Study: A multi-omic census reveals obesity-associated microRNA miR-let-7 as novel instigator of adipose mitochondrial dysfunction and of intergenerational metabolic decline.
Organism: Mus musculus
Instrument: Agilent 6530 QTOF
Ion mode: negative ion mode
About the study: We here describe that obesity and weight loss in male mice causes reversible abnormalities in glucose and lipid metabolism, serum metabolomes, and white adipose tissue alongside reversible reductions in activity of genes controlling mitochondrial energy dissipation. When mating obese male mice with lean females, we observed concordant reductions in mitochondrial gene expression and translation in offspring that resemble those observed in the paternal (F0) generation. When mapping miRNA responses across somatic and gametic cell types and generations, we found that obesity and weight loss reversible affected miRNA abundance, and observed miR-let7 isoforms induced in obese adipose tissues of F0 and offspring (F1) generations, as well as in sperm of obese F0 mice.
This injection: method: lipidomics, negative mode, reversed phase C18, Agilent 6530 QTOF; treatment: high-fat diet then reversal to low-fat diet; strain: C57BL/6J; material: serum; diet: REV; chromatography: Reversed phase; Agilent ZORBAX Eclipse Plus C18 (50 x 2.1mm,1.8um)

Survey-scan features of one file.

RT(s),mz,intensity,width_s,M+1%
241,709.021,1.8e3,22,-
241,277.188,1.4e3,9,-
242,195.084,1.3e3,4,-
242,358.998,1.3e3,29,-
242,830.499,1.2e3,5,-
242,352.212,1.1e3,4,-
242,655.424,1.6e3,4,-
242,253.034,1.5e3,14,-
242,388.030,1.4e3,39,-
242,203.030,1.3e3,19,-
243,626.482,3.0e3,7,50
243,283.038,1.5e3,5,-
243,276.993,2.5e3,35,-
243,763.558,2.3e3,4,-
244,666.471,3.4e3,7,42
244,740.523,1.9e3,9,-
244,225.005,1.8e3,2,-
244,482.152,1.1e3,18,-
244,456.996,1.4e3,52,-
244,539.373,1.1e3,5,-
245,113.073,3.0e3,43,-
245,997.524,1.6e3,5,57
245,234.976,1.1e3,37,-
245,269.088,1.4e3,13,-
246,719.488,2.9e3,6,47
246,788.524,2.6e3,8,66
246,1081.695,1.8e3,6,69
246,219.005,1.3e3,4,-
246,138.021,1.3e3,20,-
246,381.227,1.2e3,7,-
246,422.140,2.0e3,47,-
246,397.228,1.8e3,28,-
246,401.141,1.5e3,4,-
246,917.526,1.1e3,6,-
247,423.327,3.0e3,5,41
247,335.296,2.7e3,5,30
247,160.060,1.3e3,18,-
247,403.121,1.2e3,17,-
247,1119.494,2.0e3,6,-
247,646.506,1.9e3,9,47
247,644.490,1.4e3,9,65
247,195.087,1.3e3,4,-
248,1015.508,2.0e3,5,-
248,381.234,1.3e3,11,-
248,686.520,3.0e3,6,46
248,1037.489,2.8e3,5,42
248,397.331,2.2e3,38,-
248,1185.530,2.0e3,5,63
248,1079.681,1.3e3,4,63
248,972.589,1.3e3,4,63
248,319.231,1.2e3,3,-
249,918.612,3.5e3,6,50
249,1103.528,3.4e3,6,57
249,239.097,3.4e3,27,-
249,340.126,1.8e3,32,-
249,1225.743,1.8e3,7,83
249,963.522,1.8e3,6,67
249,1120.497,1.2e3,6,62
249,1201.492,1.2e3,7,64
249,455.107,1.1e3,11,-
249,894.582,1.7e3,7,-
249,325.184,1.5e3,23,-
249,1016.513,1.3e3,6,52
250,353.203,2.5e3,32,31
250,352.212,1.2e3,4,-
251,684.485,2.3e3,6,-
251,819.523,2.2e3,10,49
251,718.546,2.1e3,6,-
251,101.003,2.1e3,39,-
251,475.212,1.7e3,55,-
251,374.995,1.6e3,21,-
251,795.520,1.6e3,12,54
251,415.307,1.6e3,123,-
251,685.516,1.4e3,4,-
251,820.519,1.2e3,4,70
252,1005.578,1.4e3,6,67
252,999.575,1.3e3,7,-
252,716.522,1.1e3,12,58
252,283.039,1.5e3,4,-
252,375.179,1.3e3,48,-
253,977.647,1.2e3,5,60
253,323.295,1.2e3,4,-
253,950.614,1.8e3,6,63
254,559.440,1.4e3,6,-
254,462.371,2.0e3,5,46
254,1023.534,1.3e3,10,-
255,462.368,2.0e3,7,46
255,762.564,1.5e3,6,-
256,217.124,1.7e3,6,-
256,283.036,1.4e3,5,-
256,202.033,1.1e3,6,-
256,423.147,1.8e3,31,-
256,890.630,1.8e3,7,41
256,121.033,1.7e3,37,-
256,151.000,1.6e3,48,-
256,1048.563,1.5e3,4,-
256,253.035,1.3e3,8,-
256,1145.513,1.3e3,6,59
257,1129.543,1.9e3,6,67
257,942.538,1.7e3,15,44
257,1063.506,1.6e3,5,-
257,441.256,1.4e3,32,-
257,155.007,1.4e3,4,-
257,241.219,1.3e3,5,-
257,1450.842,1.1e3,7,90
257,1047.545,2.9e3,5,-
257,911.570,1.1e3,6,62
258,225.007,2.1e3,17,-
258,829.564,2.1e3,7,-
258,613.482,1.8e3,6,-
258,171.098,1.3e3,16,-
258,378.096,1.1e3,4,-
258,421.157,3.2e3,78,-
258,401.136,1.9e3,46,-
258,827.508,1.6e3,6,-
258,403.120,1.2e3,9,-
259,422.138,2.1e3,20,-
259,712.535,2.1e3,6,50
259,793.503,2.0e3,7,-
259,762.535,1.5e3,8,-
259,285.183,1.6e3,15,-
259,778.578,1.6e3,5,-
259,779.587,1.5e3,7,50
259,467.309,1.3e3,14,-
259,139.004,1.2e3,9,-
260,495.367,1.7e3,4,-
260,830.563,1.1e3,6,-
260,847.535,2.5e3,6,57
260,209.006,1.6e3,63,-
261,777.576,3.2e3,7,-
261,499.172,2.8e3,74,-
261,181.072,2.0e3,41,-
261,283.032,1.1e3,3,-
261,118.972,1.1e3,4,-
262,101.008,1.5e3,4,-
262,417.035,1.3e3,26,-
262,878.617,1.2e3,5,-
262,253.032,1.8e3,6,-
262,121.035,1.2e3,3,-
263,627.018,2.7e3,76,27
263,621.001,1.6e3,76,-
263,146.973,1.1e3,12,-
263,113.073,2.9e3,19,-
263,374.998,1.5e3,5,-
263,300.012,1.3e3,13,-
264,917.540,1.6e3,6,61
264,867.543,1.4e3,5,-
264,772.522,1.3e3,6,-
264,736.509,1.2e3,5,59
264,785.577,1.1e3,9,-
265,742.538,1.8e3,11,60
265,953.539,1.3e3,7,65
265,283.037,1.1e3,3,-
267,771.532,2.7e3,4,-
267,197.050,2.1e3,14,-
267,353.206,1.9e3,3,-
267,767.538,1.9e3,10,-
267,358.999,1.3e3,16,-
267,766.538,2.3e3,12,-
267,393.298,2.1e3,8,37
267,217.122,2.0e3,3,-
267,138.022,1.3e3,19,-
268,795.553,3.4e3,5,44
268,545.015,3.3e3,79,-
268,822.592,3.2e3,6,57
268,874.581,2.0e3,5,57
268,373.013,2.0e3,17,-
268,791.545,1.8e3,9,-
268,219.010,1.2e3,5,-
268,98.942,1.1e3,28,-
269,291.009,2.4e3,27,-
269,892.550,1.3e3,4,-
269,792.552,1.3e3,8,-
269,791.019,1.1e3,23,-
270,712.920,1.6e3,6,107
270,253.032,1.5e3,7,-
270,983.008,1.5e3,45,-
270,239.097,3.0e3,27,-
270,197.050,2.0e3,5,-
270,805.987,1.8e3,47,-
271,870.549,2.4e3,8,-
271,195.083,1.3e3,8,-
271,869.551,1.3e3,10,-
271,952.551,1.1e3,6,-
271,225.006,2.3e3,7,-
271,283.035,1.7e3,10,-
271,203.030,1.2e3,11,-
271,285.180,1.2e3,3,-
272,913.583,2.5e3,5,71
272,335.035,1.4e3,32,-
272,423.142,1.4e3,4,-
272,898.557,1.2e3,9,-
273,217.122,2.0e3,2,-
273,155.005,1.8e3,4,-
273,696.541,1.7e3,7,-
273,874.556,1.3e3,4,-
273,520.909,1.2e3,16,-
273,419.315,2.2e3,5,-
273,181.072,1.7e3,7,-
273,482.153,1.2e3,24,-
273,411.348,1.2e3,12,-
274,756.560,2.0e3,8,-
274,269.090,1.5e3,25,-
274,1007.589,3.3e3,5,53
274,919.570,2.8e3,5,-
274,1083.576,1.9e3,5,54
274,375.180,1.8e3,7,-
274,1089.592,1.7e3,6,59
274,269.248,1.7e3,25,-
274,521.382,1.5e3,8,-
274,475.211,1.4e3,6,-
274,1165.576,1.3e3,5,-
274,819.539,1.2e3,7,-
274,285.185,1.2e3,8,-
275,89.026,3.2e3,36,-
275,737.536,2.8e3,6,58
275,1001.572,2.3e3,4,57
275,181.074,1.7e3,4,-
275,725.929,1.6e3,5,106
275,821.561,1.3e3,5,-
275,829.529,2.2e3,4,-
275,179.057,2.0e3,40,-
276,860.578,2.0e3,4,-
276,1025.555,1.3e3,4,-
276,744.562,2.5e3,4,66
276,430.157,2.1e3,9,-
276,1330.067,1.8e3,4,88
276,513.334,1.6e3,5,45
276,867.510,1.2e3,6,-
277,684.540,2.7e3,4,47
277,774.541,1.6e3,18,-
277,1256.005,2.6e3,4,78
277,798.537,1.7e3,7,81
277,297.085,1.2e3,17,-
278,319.232,1.7e3,10,-
278,481.389,1.5e3,7,-
278,1588.115,1.5e3,5,100
278,555.441,2.2e3,13,-
278,1021.525,1.8e3,7,42
278,997.562,1.4e3,11,71
280,1044.542,2.4e3,9,36
280,1147.525,2.4e3,9,-
280,1066.526,1.9e3,10,-
280,779.562,1.4e3,8,62
281,269.251,1.3e3,2,-
281,967.887,1.1e3,4,-
281,1065.523,3.4e3,9,-
282,201.031,3.2e3,4,-
282,1131.557,3.2e3,10,-
282,454.119,2.0e3,19,-
282,983.523,1.8e3,9,-
282,1148.526,1.4e3,8,49
282,913.560,1.4e3,5,-
283,764.546,3.6e3,11,49
283,752.535,3.0e3,11,48
283,777.556,2.3e3,7,64
283,711.516,3.1e3,10,-
283,1132.561,2.4e3,9,41
283,560.477,1.8e3,3,-
283,411.356,1.2e3,5,-
284,776.583,1.5e3,4,-
284,1213.558,1.2e3,10,62
284,897.567,3.3e3,16,-
284,874.556,2.2e3,11,-
284,325.312,2.1e3,14,-
284,254.221,1.4e3,29,-
284,793.525,1.3e3,4,-
285,978.570,2.2e3,7,52
285,718.548,2.2e3,7,-
285,197.053,1.7e3,12,-
286,944.561,3.0e3,8,61
286,241.218,2.0e3,64,-
286,858.581,1.3e3,3,-
286,569.451,1.3e3,9,-
286,796.554,3.0e3,7,-
286,769.546,2.1e3,9,-
286,655.527,1.9e3,9,-
286,857.572,1.4e3,2,-
287,873.550,3.2e3,10,-
287,921.567,2.7e3,13,52
287,898.567,1.5e3,13,-
287,137.035,1.3e3,8,-
287,354.206,1.3e3,7,-
287,798.552,1.2e3,6,-
287,445.362,2.7e3,4,-
287,560.474,2.0e3,7,-
287,712.522,1.9e3,8,-
287,875.562,1.9e3,19,-
287,198.031,1.8e3,7,-
287,215.037,1.8e3,6,-
287,421.220,1.6e3,4,-
287,157.087,1.3e3,7,-
287,280.236,1.2e3,17,-
287,219.007,1.1e3,14,-
287,824.548,1.1e3,12,-
288,135.031,2.5e3,8,-
288,381.232,2.2e3,8,-
288,139.006,2.2e3,8,-
288,335.220,2.1e3,17,-
288,746.574,2.0e3,6,-
288,130.945,2.0e3,9,-
288,365.033,2.0e3,7,-
288,539.376,2.0e3,4,-
288,856.558,1.9e3,5,-
288,732.561,1.7e3,8,-
288,446.372,1.7e3,10,-
288,485.278,1.7e3,7,-
288,1478.873,1.6e3,6,87
288,447.205,1.6e3,12,-
288,747.548,1.6e3,5,-
288,363.146,1.5e3,4,-
288,581.443,1.4e3,6,-
288,573.382,1.3e3,2,-
288,770.552,1.3e3,13,-
288,793.535,1.3e3,8,-
288,740.532,1.3e3,9,-
288,240.978,1.3e3,7,-
288,221.074,1.2e3,9,-
288,490.277,1.2e3,9,-
288,993.590,1.2e3,5,67
288,320.233,1.2e3,5,-
288,449.007,1.2e3,6,-
288,379.124,1.1e3,6,-
288,101.003,3.5e3,10,-
288,421.158,3.5e3,10,-
288,374.994,3.4e3,10,-
288,456.996,3.1e3,7,-
288,151.001,3.1e3,9,-
288,160.062,3.0e3,8,-
288,423.135,3.0e3,4,-
288,387.219,2.7e3,8,-
288,441.254,2.5e3,8,-
288,378.100,2.4e3,7,-
288,161.047,2.3e3,8,-
288,297.151,2.1e3,8,-
288,139.010,2.1e3,5,-
288,242.069,2.0e3,7,-
288,837.552,2.0e3,7,-
288,146.982,1.9e3,4,-
288,376.178,1.8e3,10,-
288,539.372,1.7e3,3,-
288,203.030,1.6e3,10,-
288,776.560,1.6e3,11,-
288,359.008,1.5e3,7,-
288,792.539,1.5e3,4,-
288,156.030,1.5e3,6,-
288,110.978,1.5e3,4,-
288,253.143,1.4e3,8,-
288,280.106,1.4e3,6,-
288,104.035,1.4e3,9,-
288,579.419,1.4e3,3,-
288,869.584,1.3e3,3,-
288,625.486,1.2e3,4,-
288,329.019,1.2e3,8,-
288,737.530,1.2e3,5,-
288,843.566,1.2e3,5,-
288,633.036,1.2e3,5,-
288,741.527,1.2e3,8,-
288,481.177,1.1e3,9,-
289,501.376,3.5e3,6,52
289,763.590,3.5e3,6,-
289,174.004,3.4e3,9,-
289,128.036,2.9e3,6,-
289,176.057,2.7e3,6,-
289,101.021,2.7e3,6,-
289,118.970,2.6e3,5,-
289,359.188,2.5e3,7,-
289,335.036,2.5e3,10,-
289,483.141,2.1e3,8,-
289,105.019,2.0e3,10,-
289,529.299,1.9e3,6,-
289,283.112,1.9e3,5,-
289,115.032,1.8e3,5,-
289,435.181,1.5e3,5,-
289,261.063,1.5e3,6,-
289,493.375,1.4e3,6,-
289,533.374,1.4e3,3,-
289,173.043,1.4e3,7,-
289,187.022,1.4e3,7,-
289,200.055,1.4e3,5,-
289,391.186,1.4e3,5,-
289,574.445,1.3e3,8,-
289,173.082,1.3e3,10,-
289,417.330,1.3e3,12,-
289,545.416,1.3e3,7,-
289,211.076,1.3e3,5,-
289,455.015,1.2e3,7,-
289,417.036,1.2e3,8,-
289,285.010,1.2e3,4,-
289,543.297,1.1e3,4,-
289,373.012,3.5e3,7,-
289,445.366,3.1e3,5,-
289,373.204,2.9e3,7,-
289,297.086,2.8e3,7,-
289,363.251,2.7e3,10,-
289,539.000,2.6e3,8,-
289,551.032,2.6e3,7,-
289,855.539,2.6e3,5,-
289,186.040,2.3e3,6,-
289,891.577,2.2e3,5,-
